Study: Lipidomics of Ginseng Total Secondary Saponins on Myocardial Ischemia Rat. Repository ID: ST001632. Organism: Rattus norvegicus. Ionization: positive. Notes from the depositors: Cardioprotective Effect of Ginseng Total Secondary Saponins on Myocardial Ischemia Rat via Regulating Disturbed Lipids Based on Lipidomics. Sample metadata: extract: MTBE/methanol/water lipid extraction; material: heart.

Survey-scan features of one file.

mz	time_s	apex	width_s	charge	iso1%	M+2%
612.556	73	1.9e3	5	-	-	-
489.242	87	3.5e3	4	-	-	-
520.333	157	4.0e3	4	-	-	-
809.621	204	6.7e3	4	1	42	-
837.653	204	3.7e3	6	-	-	-
927.661	210	6.8e3	6	1	65	-
453.343	210	5.3e3	9	-	-	-
409.351	219	5.6e3	4	-	-	-
599.548	227	2.9e3	4	-	-	-
702.497	231	1.5e3	10	-	-	-
927.662	252	1.5e3	10	-	-	-
809.622	268	2.1e3	3	-	-	-
696.537	268	2.0e3	13	-	-	-
702.496	272	2.1e3	26	-	-	-
407.240	291	4.0e3	5	-	-	-
793.598	294	1.9e3	7	-	-	-
570.930	311	3.5e3	7	-	-	-
503.049	311	2.4e3	5	-	-	-
927.661	313	2.0e3	21	-	-	-
809.621	328	1.8e3	23	-	-	-
406.353	338	6.5e3	8	-	-	-
428.335	338	1.9e3	4	-	-	-
927.661	339	2.0e3	10	-	-	-
696.537	343	2.6e3	59	-	-	-
696.537	365	2.5e3	20	-	-	-
594.160	370	2.3e3	14	-	-	-
426.321	379	2.0e3	10	-	-	-
590.237	382	1.8e3	18	-	-	-
667.103	385	2.8e3	6	-	-	-
402.321	389	3.3e3	12	-	-	-
685.272	394	6.6e3	12	-	-	-
669.215	404	4.2e3	17	-	-	-
585.258	405	5.0e3	8	-	-	-
622.302	408	2.7e3	6	-	-	-
816.583	413	2.6e3	22	-	-	-
594.160	417	3.2e3	7	-	-	-
522.259	418	7.4e3	6	-	-	-
416.337	425	6.0e3	11	-	-	-
928.663	425	4.7e3	20	-	-	-
476.277	426	5.4e3	6	-	-	-
522.259	429	6.3e3	5	-	-	-
696.537	429	5.3e3	7	-	-	-
454.353	432	6.6e3	10	-	-	-
793.598	432	4.9e3	48	-	-	-
640.335	433	7.5e3	6	-	-	-
579.269	438	5.4e3	4	-	-	-
480.290	504	7.8e3	4	-	-	-
480.276	504	7.6e3	5	-	-	-
483.327	566	5.2e3	5	-	-	-
696.538	574	7.6e3	7	-	-	-
685.234	577	6.7e3	10	-	-	-
927.661	578	5.7e3	18	-	-	-
603.269	586	4.7e3	23	-	-	-
685.233	587	7.5e3	6	-	-	-
605.193	587	4.1e3	5	-	-	-
426.218	592	3.7e3	16	-	-	-
815.336	601	6.4e3	4	-	-	-
465.297	601	5.6e3	9	-	-	-
487.280	602	7.0e3	8	-	-	-
468.405	604	6.5e3	6	-	-	-
603.268	609	4.2e3	9	-	-	-
536.371	613	6.7e3	5	-	-	-
514.446	614	5.9e3	6	-	-	-
696.536	624	7.3e3	7	-	-	-
524.371	624	6.4e3	6	-	-	-
809.622	643	7.5e3	25	-	-	-
712.195	643	4.8e3	9	-	-	-
942.504	645	6.2e3	10	-	-	-
603.269	656	4.5e3	6	-	-	-
517.386	661	6.0e3	8	-	-	-
401.771	664	6.7e3	7	-	-	-
790.689	864	7.8e3	5	-	-	-
680.479	871	5.7e3	14	-	-	-
928.665	872	6.6e3	16	-	-	-
880.634	879	7.2e3	6	-	-	-
977.837	935	5.3e3	5	-	-	-
782.568	967	7.4e3	11	-	-	-
811.604	969	6.8e3	8	-	-	-
413.266	972	7.8e3	13	-	-	-
590.236	972	3.9e3	8	-	-	-
803.542	1008	6.0e3	9	-	-	-
811.603	1013	5.0e3	7	-	-	-
879.762	1023	5.8e3	11	-	-	-
439.408	1024	7.5e3	6	-	-	-
928.664	1036	5.4e3	5	-	-	-
876.802	1039	6.8e3	8	-	-	-
893.835	1043	6.5e3	4	-	-	-
768.552	1047	4.6e3	6	-	-	-
426.218	1061	3.8e3	7	-	-	-
882.839	1066	6.7e3	11	-	-	-
911.804	1067	7.7e3	7	-	-	-
792.552	1067	5.7e3	15	-	-	-
901.762	1068	6.2e3	10	-	-	-
928.665	1072	5.8e3	22	-	-	-
792.551	1085	3.8e3	8	-	-	-
794.602	1086	6.2e3	18	-	-	-
804.549	1089	4.0e3	7	-	-	-
815.490	1093	4.6e3	9	-	-	-
928.662	1098	4.6e3	8	-	-	-
792.552	1098	3.5e3	7	-	-	-
794.602	1109	5.8e3	9	-	-	-
960.895	1113	6.6e3	6	-	-	-
717.466	1113	5.9e3	5	-	-	-
786.600	1133	4.6e3	19	-	-	-
928.664	1138	5.3e3	6	-	-	-
794.601	1139	6.4e3	25	-	-	-
906.683	1139	4.0e3	8	-	-	-
804.547	1142	4.3e3	7	-	-	-
718.537	1144	6.7e3	37	-	-	-
454.293	1150	4.4e3	11	-	-	-
810.599	1151	5.1e3	9	-	-	-
429.240	1155	7.2e3	9	-	-	-
815.491	1164	4.9e3	8	-	-	-
794.600	1168	6.5e3	20	-	-	-
905.678	1170	5.7e3	18	-	-	-
454.293	1179	5.4e3	10	-	-	-
905.678	1180	4.6e3	6	-	-	-
804.544	1187	4.9e3	11	-	-	-
426.218	1196	4.7e3	15	-	-	-
718.536	1205	3.7e3	6	-	-	-
804.545	1207	4.7e3	9	-	-	-
905.679	1214	5.2e3	24	-	-	-
681.518	1215	6.2e3	19	-	-	-
794.601	1216	6.2e3	28	-	-	-
454.293	1216	5.2e3	11	-	-	-
786.601	1223	3.5e3	12	-	-	-
429.240	1229	7.1e3	6	-	-	-
794.601	1233	5.2e3	10	-	-	-
804.546	1235	5.0e3	30	-	-	-
454.293	1238	6.0e3	8	-	-	-
718.537	1240	4.1e3	29	-	-	-
680.498	1240	2.6e3	8	-	-	-
681.518	1252	4.3e3	15	-	-	-
794.601	1254	5.5e3	13	-	-	-
426.218	1256	4.4e3	17	-	-	-
804.546	1258	4.9e3	13	-	-	-
810.599	1259	3.3e3	4	-	-	-
905.680	1282	4.7e3	7	-	-	-
927.663	1285	3.4e3	16	-	-	-
426.218	1288	4.3e3	17	-	-	-
804.546	1292	5.6e3	26	-	-	-
927.663	1293	5.9e3	8	-	-	-
815.491	1293	5.4e3	62	-	-	-
794.601	1299	5.5e3	23	-	-	-
696.537	1300	6.6e3	34	-	-	-
638.573	1315	3.2e3	6	-	-	-
717.466	1317	3.6e3	7	-	-	-
463.317	1317	2.5e3	9	-	-	-
414.270	1318	4.1e3	16	-	-	-
681.518	1320	5.2e3	9	-	-	-
426.218	1326	4.2e3	7	-	-	-
442.192	1329	4.6e3	7	-	-	-
679.489	1330	2.5e3	5	-	-	-
927.662	1331	4.4e3	18	-	-	-
794.601	1334	5.0e3	10	-	-	-
804.546	1334	4.9e3	12	-	-	-
414.269	1341	2.9e3	7	-	-	-
442.192	1357	4.1e3	11	-	-	-
591.242	1359	4.2e3	10	-	-	-
681.518	1364	4.6e3	28	-	-	-
804.545	1370	5.6e3	40	-	-	-
819.515	1370	3.8e3	8	-	-	-
905.679	1370	3.7e3	22	-	-	-
454.293	1375	4.0e3	16	-	-	-
425.208	1375	2.5e3	10	-	-	-
703.501	1380	3.8e3	6	-	-	-
794.601	1386	4.9e3	68	-	-	-
638.571	1389	2.3e3	9	-	-	-
681.517	1393	3.6e3	11	-	-	-
905.678	1396	3.4e3	9	-	-	-
454.292	1409	4.4e3	17	-	-	-
905.678	1433	4.4e3	9	-	-	-
